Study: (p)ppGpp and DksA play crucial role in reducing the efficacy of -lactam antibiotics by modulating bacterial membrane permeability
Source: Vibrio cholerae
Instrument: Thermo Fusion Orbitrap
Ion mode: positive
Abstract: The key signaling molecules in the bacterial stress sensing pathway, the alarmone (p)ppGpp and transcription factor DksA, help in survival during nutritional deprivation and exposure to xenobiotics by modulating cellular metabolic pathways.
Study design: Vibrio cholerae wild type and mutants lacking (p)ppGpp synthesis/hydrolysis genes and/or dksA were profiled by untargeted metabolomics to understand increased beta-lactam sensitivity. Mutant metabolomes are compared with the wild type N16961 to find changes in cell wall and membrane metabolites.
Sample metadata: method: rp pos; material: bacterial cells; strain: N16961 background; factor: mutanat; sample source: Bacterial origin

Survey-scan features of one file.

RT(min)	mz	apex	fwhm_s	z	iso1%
7.73	344.2545	3.1e4	12	-	-
7.73	165.0908	1.3e4	76	-	-
7.73	118.0686	9.3e3	160	-	-
7.73	172.9788	6.1e3	9	-	-
7.73	137.0296	5.5e3	18	-	-
7.76	457.2480	4.2e4	7	-	-
7.76	197.0784	2.7e4	9	-	-
7.76	658.3644	2.2e4	5	-	-
7.76	677.3177	1.9e4	9	-	-
7.76	374.2287	1.6e4	7	-	-
7.76	69.0700	1.6e4	179	-	-
7.76	187.0965	6.6e3	27	-	-
7.76	117.1024	5.5e3	39	-	-
7.76	469.0992	5.1e3	14	-	-
7.78	547.3325	4.0e4	5	-	-
7.78	183.0628	2.8e4	9	-	-
7.78	662.9136	2.4e4	7	2	60
7.78	578.8197	2.0e4	5	-	-
7.78	346.2337	2.0e4	7	-	-
7.78	427.2916	1.4e4	9	-	-
7.81	475.3255	4.0e4	5	-	-
7.81	394.1975	2.2e4	9	-	-
7.81	618.3250	1.6e4	12	-	-
7.81	511.5474	1.5e4	7	-	-
7.81	511.2965	1.0e4	11	-	-
7.81	185.0806	8.4e3	9	-	-
7.81	530.3186	7.9e3	7	-	-
7.81	225.1851	7.6e3	23	-	-
7.81	226.1591	5.5e3	18	-	-
7.81	173.0795	4.6e3	20	-	-
7.84	177.1122	2.7e4	11	-	-
7.84	621.3242	2.6e4	5	-	-
7.84	479.2478	1.1e4	16	-	-
7.84	218.0280	1.0e4	30	-	-
7.84	431.7449	8.3e3	12	-	-
7.84	129.0547	6.0e3	44	-	-
7.87	574.3269	3.1e4	11	-	-
7.87	498.3288	1.9e4	7	-	-
7.87	131.1068	1.2e4	11	-	-
7.87	194.1387	5.6e3	7	-	-
7.87	82.9450	5.4e3	18	-	-
7.87	151.0754	5.4e3	11	-	-
7.87	179.1060	5.2e3	11	-	-
7.90	175.0358	5.0e4	23	-	-
7.90	197.0178	4.4e4	14	-	-
7.90	127.0347	3.9e4	183	-	-
7.90	148.9757	1.8e4	18	-	-
7.90	193.0835	1.8e4	11	-	-
7.90	195.0628	1.3e4	11	-	-
7.90	594.3167	1.1e4	7	-	-
7.90	122.0094	7.9e3	18	-	-
7.90	137.0598	7.4e3	27	-	-
7.90	113.0190	6.8e3	140	-	-
7.90	155.0703	6.5e3	23	-	-
7.93	611.1973	3.6e4	7	-	-
7.93	633.1793	3.1e4	7	-	-
7.93	378.2389	1.9e4	9	-	-
7.93	671.9010	1.7e4	5	-	-
7.93	205.0472	1.4e4	7	-	-
7.93	171.1014	9.0e3	11	-	-
7.93	134.0380	5.8e3	30	-	-
7.93	198.0374	4.9e3	11	-	-
7.96	207.0992	2.2e4	9	-	-
7.96	659.7253	1.2e4	9	-	-
7.96	271.1178	1.1e4	9	-	-
7.96	471.2816	1.1e4	9	-	-
7.99	443.2866	3.7e4	7	-	-
7.99	652.4115	2.7e4	5	-	-
7.99	657.3670	2.7e4	5	-	-
7.99	293.0996	1.3e4	14	-	-
7.99	103.9782	1.2e4	99	-	-
7.99	181.0836	1.1e4	44	-	-
7.99	179.1061	8.9e3	16	-	-
7.99	138.0550	7.1e3	83	-	-
7.99	197.1901	5.9e3	41	-	-
8.02	624.2991	4.1e4	7	-	-
8.02	622.0342	2.4e4	5	-	-
8.02	185.0807	8.2e3	11	-	-
8.02	159.1016	6.9e3	62	-	-
8.02	71.0493	5.0e3	14	-	-
8.05	162.9914	3.5e4	9	-	-
8.05	141.0911	2.3e4	67	-	-
8.05	325.2222	2.2e4	11	-	-
8.05	120.9809	1.5e4	217	-	-
8.05	131.1180	6.5e3	18	-	-
8.05	214.0896	5.6e3	23	-	-
8.05	299.1264	5.6e3	20	-	-
8.08	358.2701	1.4e4	7	-	-
8.11	149.0962	4.6e4	9	-	-
8.11	165.0758	4.1e4	7	-	-
8.11	316.1756	3.3e4	7	-	-
8.11	153.0541	1.1e4	12	-	-
8.11	468.1021	7.9e3	44	-	-
8.11	311.2559	6.1e3	18	-	-
8.14	167.1043	4.7e4	7	-	-
8.14	362.2224	3.8e4	5	-	-
8.14	381.7267	2.9e4	5	-	-
8.14	135.0805	2.0e4	9	-	-
8.14	441.3073	2.0e4	9	-	-
8.14	523.2724	1.4e4	7	-	-
8.14	185.1173	1.1e4	73	-	-
8.14	123.0034	1.0e4	167	-	-
8.14	520.7952	1.0e4	7	-	-
8.14	259.2269	6.0e3	44	-	-
8.17	241.2039	2.8e4	9	-	-
8.17	199.1328	7.8e3	137	-	-
8.20	542.8080	1.9e4	9	2	54
8.20	588.3028	1.8e4	7	-	-
8.20	545.2855	1.7e4	7	-	-
8.20	183.1016	1.4e4	66	-	-
8.20	164.1046	1.4e4	25	-	-
8.20	523.3038	1.2e4	7	-	-
8.23	301.1687	4.6e4	302	-	-
8.23	567.2989	2.5e4	9	2	57
8.23	273.1673	2.2e4	14	-	-
8.23	128.0707	9.1e3	302	-	-
8.23	142.9494	7.4e3	66	-	-
8.26	89.0599	4.9e4	9	-	-
8.26	593.3661	2.9e4	7	-	-
8.26	180.1595	2.6e4	7	-	-
8.26	229.0505	2.3e4	11	-	-
8.26	564.8211	2.1e4	9	2	67
8.26	148.9758	1.8e4	73	-	-
8.26	545.3171	1.6e4	7	2	61
8.26	273.0734	1.4e4	11	-	-
8.26	205.0471	1.4e4	7	-	-
8.26	244.2272	1.3e4	28	-	-
8.26	562.3435	8.6e3	7	-	-
8.26	207.0685	8.4e3	11	-	-
8.26	145.1224	5.6e3	11	-	-
8.29	586.8343	3.6e4	9	2	48
8.29	247.0853	2.7e4	9	-	-
8.29	191.1043	2.4e4	14	-	-
8.29	589.3123	2.4e4	9	2	81
8.29	567.3302	1.5e4	11	2	90
8.29	191.9720	1.4e4	103	-	-
8.29	255.1721	5.5e3	20	-	-
8.29	158.0125	5.1e3	14	-	-
8.32	290.2690	4.6e4	11	1	20
8.32	223.0940	4.6e4	11	-	-
8.32	835.4410	3.2e4	5	-	-
8.32	608.8474	3.2e4	9	-	-
8.32	589.3430	3.2e4	9	2	36
8.32	611.3252	2.4e4	9	2	65
8.32	167.1067	2.3e4	39	-	-
8.32	606.3697	1.1e4	7	-	-
8.32	189.0893	1.1e4	21	-	-
8.32	201.1122	7.5e3	11	-	-
8.35	630.8605	3.7e4	9	2	60
8.35	217.1434	3.0e4	5	-	-
8.35	633.3379	2.6e4	9	2	62
8.35	189.1121	1.7e4	9	-	-
8.35	203.1278	1.5e4	7	-	-
8.35	171.1016	1.4e4	23	-	-
8.35	628.3830	1.1e4	7	-	-
8.35	185.0808	8.2e3	30	-	-
8.35	335.1103	6.9e3	27	-	-
8.35	195.1016	6.7e3	16	-	-
8.35	138.0550	5.5e3	23	-	-
8.38	171.1492	3.8e4	30	-	-
8.38	570.3266	3.4e4	7	2	69
8.38	841.4125	3.3e4	5	-	-
8.38	730.8505	3.0e4	5	-	-
8.38	652.8734	2.9e4	9	2	66
8.38	211.1329	2.9e4	28	-	-
8.38	611.3564	2.5e4	9	2	39
8.38	750.1885	2.1e4	7	-	-
8.38	136.0216	1.9e4	122	-	-
8.38	163.0605	1.6e4	20	-	-
8.41	227.1254	3.3e4	11	-	-
8.41	655.3512	3.0e4	9	2	72
8.41	674.8866	2.7e4	11	2	79
8.41	633.3695	2.7e4	9	2	67
8.41	655.3823	2.4e4	9	2	68
8.41	195.0992	2.4e4	34	-	-
8.41	459.2395	1.5e4	5	-	-
8.41	181.0711	1.3e4	20	-	-
8.41	221.0784	8.8e3	11	-	-
8.44	306.2639	4.2e4	14	1	21
8.44	696.8999	2.4e4	7	-	-
8.44	677.3645	2.2e4	9	-	-
8.44	578.3172	2.1e4	11	-	-
8.44	677.3959	2.0e4	9	2	62
8.44	472.2634	1.3e4	7	-	-
8.44	457.5877	1.3e4	7	3	72
8.44	225.1119	7.7e3	20	-	-
8.44	225.1481	6.3e3	28	-	-
8.47	180.0512	3.2e4	23	-	-
8.47	699.4084	1.7e4	7	-	-
8.47	718.9128	1.6e4	7	-	-
8.47	229.1420	1.2e4	12	-	-
8.47	487.2729	8.6e3	7	-	-
8.47	221.1166	7.9e3	32	-	-
8.50	185.0573	4.9e4	7	-	-
8.50	333.3000	1.3e4	136	-	-
8.50	501.6141	1.3e4	9	-	-
8.50	721.3911	7.9e3	7	-	-
8.52	104.9635	2.2e4	92	-	-
8.52	202.0331	1.6e4	23	-	-
8.52	516.2899	1.4e4	7	-	-
